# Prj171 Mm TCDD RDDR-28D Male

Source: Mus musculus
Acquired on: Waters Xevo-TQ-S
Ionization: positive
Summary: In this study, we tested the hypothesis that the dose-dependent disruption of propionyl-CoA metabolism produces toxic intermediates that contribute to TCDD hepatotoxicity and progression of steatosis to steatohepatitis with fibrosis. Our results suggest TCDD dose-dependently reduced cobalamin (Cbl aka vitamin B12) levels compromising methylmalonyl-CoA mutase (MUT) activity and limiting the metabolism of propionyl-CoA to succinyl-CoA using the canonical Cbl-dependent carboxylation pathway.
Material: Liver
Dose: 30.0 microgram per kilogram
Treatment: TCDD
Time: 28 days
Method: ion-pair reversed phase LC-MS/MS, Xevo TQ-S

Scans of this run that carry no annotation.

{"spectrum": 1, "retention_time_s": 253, "productMz": [208.000, 194.000, 150.100, 156.100], "I": [100, 99, 34, 20]}

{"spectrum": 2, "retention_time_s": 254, "productMz": [208.000, 194.000, 150.100, 156.100], "I": [100, 77, 40, 7]}

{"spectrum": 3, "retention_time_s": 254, "productMz": [208.000, 150.100, 194.000, 156.100], "I": [100, 73, 65, 24]}

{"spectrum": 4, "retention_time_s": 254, "productMz": [194.000, 208.000, 150.100, 156.100], "I": [100, 60, 52, 21]}

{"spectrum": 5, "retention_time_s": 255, "productMz": [194.000, 208.000, 150.100, 156.100], "I": [100, 93, 89, 17]}

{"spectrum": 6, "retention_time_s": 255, "productMz": [208.000, 150.100, 194.000, 156.100], "I": [100, 97, 61, 13]}

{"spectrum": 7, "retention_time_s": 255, "productMz": [194.000, 150.100, 208.000, 156.100], "I": [100, 93, 61, 19]}

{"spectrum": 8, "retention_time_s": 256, "productMz": [194.000, 208.000, 150.100, 156.100], "I": [100, 100, 77, 33]}

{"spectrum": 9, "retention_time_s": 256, "productMz": [208.000, 194.000, 150.100, 156.100], "I": [100, 67, 62, 26]}

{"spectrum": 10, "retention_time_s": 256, "productMz": [208.000, 150.100, 194.000, 156.100], "I": [100, 59, 55, 6]}

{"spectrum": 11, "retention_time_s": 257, "productMz": [208.000, 194.000, 150.100, 156.100], "I": [100, 49, 47, 11]}

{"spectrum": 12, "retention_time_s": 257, "productMz": [208.000, 194.000, 150.100, 156.100], "I": [100, 45, 24, 17]}
